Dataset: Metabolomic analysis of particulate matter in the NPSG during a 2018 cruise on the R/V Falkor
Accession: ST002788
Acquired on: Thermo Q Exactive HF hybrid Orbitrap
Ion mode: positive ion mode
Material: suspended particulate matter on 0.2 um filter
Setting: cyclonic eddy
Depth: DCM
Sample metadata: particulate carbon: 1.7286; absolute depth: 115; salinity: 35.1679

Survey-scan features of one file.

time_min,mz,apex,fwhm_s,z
15.32,173.117,4.3e4,321,-
15.32,266.160,4.1e4,148,-
15.32,136.076,3.7e4,280,-
15.34,285.133,3.2e4,20,-
15.35,94.546,1.9e5,22,-
15.35,360.202,3.9e4,119,-
15.37,297.170,4.2e4,65,-
15.37,232.191,3.8e4,24,-
15.40,279.159,4.1e4,46,-
15.40,163.133,3.4e4,16,-
15.40,139.087,3.3e4,16,-
15.41,228.233,3.3e4,6,-
15.41,207.102,3.2e4,6,-
15.43,117.091,3.7e4,11,-
15.43,196.097,3.6e4,20,-
15.43,360.238,3.4e4,50,-
15.44,236.149,3.5e4,54,-
15.44,332.171,3.5e4,25,-
15.44,450.270,3.1e4,16,-
15.44,107.050,3.0e4,21,-
15.47,142.123,4.6e4,50,-
15.47,318.155,3.5e4,29,-
15.49,83.086,3.4e4,51,-
15.49,179.997,3.1e4,22,-
15.51,160.097,3.4e4,21,-
15.52,290.196,6.4e4,214,-
15.54,294.191,6.4e4,240,-
15.54,103.051,3.6e4,5,-
15.57,280.176,4.4e4,122,-
15.57,233.981,3.2e4,5,-
15.58,125.045,1.4e5,351,-
15.60,196.133,3.6e4,20,-
15.61,166.071,8.0e4,285,-
15.63,182.032,2.6e5,323,-
15.63,228.196,1.1e5,530,-
15.63,170.069,7.9e4,22,-
15.63,332.207,5.8e4,217,-
15.63,261.134,4.2e4,175,-
15.63,394.244,4.1e4,184,-
15.63,227.212,3.9e4,68,-
15.63,228.131,3.8e4,11,-
15.63,277.200,3.7e4,126,-
15.63,232.191,3.7e4,20,-
15.63,257.921,3.6e4,15,-
15.63,271.008,3.6e4,44,-
15.63,89.108,3.4e4,16,-
15.63,308.207,3.4e4,30,-
15.63,275.149,3.4e4,18,-
15.63,418.244,3.4e4,48,-
15.63,105.954,3.2e4,42,-
15.63,214.144,3.1e4,44,-
15.63,327.180,3.1e4,32,-
15.64,297.050,5.9e4,188,-
15.64,167.068,5.7e4,291,-
15.64,420.260,4.4e4,222,-
15.64,390.212,3.4e4,31,-
15.64,356.280,3.1e4,13,-
15.66,85.065,4.9e4,334,-
15.66,222.149,3.7e4,41,-
15.66,228.160,3.4e4,40,-
15.66,117.091,3.4e4,25,-
15.66,207.102,3.3e4,9,-
15.69,207.138,3.1e4,40,-
15.74,239.164,4.7e4,148,-
15.74,198.040,4.4e4,34,-
15.74,191.107,3.7e4,26,-
15.74,224.128,3.4e4,8,-
15.75,103.051,4.5e4,18,-
15.75,228.131,3.3e4,25,-
15.75,202.108,3.2e4,34,-
15.77,95.050,8.6e4,25,-
15.77,302.160,7.1e4,67,-
15.77,165.064,5.4e4,54,-
15.77,154.123,4.7e4,103,-
15.77,313.165,4.1e4,127,-
15.77,149.133,3.4e4,89,-
15.77,138.100,3.4e4,6,-
15.77,332.171,3.4e4,32,-
15.77,251.164,3.3e4,31,-
15.78,338.218,3.9e4,114,-
15.78,374.218,3.6e4,17,-
15.80,126.103,6.3e4,8,-
15.80,264.181,4.1e4,30,-
15.80,160.097,3.2e4,39,-
15.81,182.078,3.3e4,56,-
15.83,124.038,1.1e5,357,-
15.83,175.112,4.0e4,15,-
15.84,285.133,3.2e4,15,-
15.86,95.050,8.5e4,5,-
15.86,117.103,3.6e4,22,-
15.89,96.089,3.5e4,57,-
15.91,227.018,7.8e4,252,-
15.92,108.081,3.9e4,243,-
15.94,105.954,3.9e4,17,-
15.97,83.018,3.3e4,44,-
15.97,138.100,3.2e4,9,-
16.00,90.526,5.2e4,37,-
16.00,99.532,4.0e4,38,-
16.03,95.050,8.2e4,11,-
16.03,287.149,3.5e4,33,-
16.04,294.155,3.2e4,7,-
16.09,396.970,3.1e4,5,-
16.11,128.020,3.1e4,32,-
16.12,198.149,3.6e4,65,-
16.14,83.537,3.6e4,13,-
16.17,144.052,3.4e4,8,-
16.18,183.029,2.9e5,316,-
16.18,226.022,6.3e4,284,-
16.18,264.181,4.3e4,27,-
16.18,210.113,3.4e4,163,-
16.18,390.249,3.1e4,16,-
16.20,232.191,3.5e4,98,-
16.22,314.998,6.2e4,270,-
16.22,147.113,4.7e4,45,-
16.23,279.159,3.6e4,23,-
16.23,142.123,3.2e4,15,-
16.25,128.954,2.4e5,4,-
16.25,62.983,1.4e5,4,-
16.25,182.078,4.6e4,22,-
16.25,198.040,3.8e4,21,-
16.26,191.107,4.1e4,22,-
16.26,99.532,3.6e4,6,-
16.26,244.935,3.2e4,15,-
16.26,165.114,3.2e4,20,-
16.28,390.249,3.1e4,9,-
16.29,94.546,1.9e5,47,-
16.29,101.028,4.2e4,18,-
16.29,224.128,3.3e4,38,-
16.33,256.264,4.5e4,188,-
16.33,128.020,3.1e4,4,-
16.34,95.050,7.9e4,16,-
16.34,115.095,3.2e4,6,-
16.36,304.212,3.8e4,58,-
16.36,251.164,3.2e4,5,-
16.36,110.105,3.1e4,51,-
16.37,225.021,2.3e5,257,-
16.37,366.213,4.0e4,112,-
16.37,418.244,3.2e4,24,-
16.39,259.118,3.5e4,41,-
16.39,192.102,3.4e4,5,-
16.39,222.149,3.4e4,32,-
16.39,294.155,3.3e4,34,-
16.39,360.238,3.2e4,27,-
16.39,96.089,3.1e4,25,-
16.40,138.028,4.4e4,192,-
16.42,408.260,3.5e4,44,-
16.42,279.159,3.5e4,39,-
16.42,117.091,3.2e4,12,-
16.43,297.170,3.8e4,58,-
16.43,308.207,3.6e4,78,-
16.45,94.547,1.6e5,20,-
16.45,241.019,8.2e4,188,-
16.46,228.132,3.4e4,12,-
16.48,203.092,3.6e4,22,-
16.48,125.987,3.1e4,39,-
16.49,280.176,4.0e4,136,-
16.52,202.108,3.4e4,26,-
16.54,253.180,3.8e4,38,-
16.54,232.119,3.4e4,32,-
16.54,356.280,3.3e4,10,-
16.54,390.249,3.3e4,11,-
16.56,285.030,3.7e4,19,-
16.56,287.149,3.6e4,9,-
16.57,95.050,8.0e4,16,-
16.60,162.929,8.6e4,7,-
16.60,244.935,7.9e4,8,-
16.60,126.103,6.4e4,6,-
16.60,102.067,4.2e4,9,-
16.60,178.963,3.6e4,11,-
16.60,117.103,3.3e4,45,-
16.62,165.064,3.9e4,17,-
16.63,410.239,3.1e4,20,-
16.66,62.983,2.1e5,5,-
16.66,186.944,1.9e5,4,-
16.66,223.945,4.5e4,7,-
16.66,103.051,4.0e4,78,-
16.66,165.114,3.3e4,8,-
16.69,335.189,3.1e4,6,-
16.71,167.047,8.8e4,267,-
16.71,142.123,3.8e4,101,-
16.76,95.050,7.7e4,6,-
16.76,374.218,3.6e4,94,-
16.76,292.139,3.5e4,63,-
16.76,348.239,3.4e4,11,-
16.76,128.107,3.2e4,6,-
16.76,236.150,3.1e4,78,-
16.76,390.249,3.1e4,6,-
16.77,165.051,8.1e4,349,-
16.77,184.105,3.2e4,27,-
16.79,83.086,3.1e4,71,-
16.80,142.002,4.5e4,232,-
16.80,406.244,4.2e4,84,-
16.80,184.181,3.8e4,51,-
16.80,436.255,3.6e4,6,-
16.80,313.165,3.5e4,31,-
16.80,231.123,3.4e4,63,-
16.80,241.155,3.4e4,8,-
16.83,203.092,3.4e4,8,-
16.86,186.944,2.4e5,4,-
16.86,94.546,1.7e5,22,-
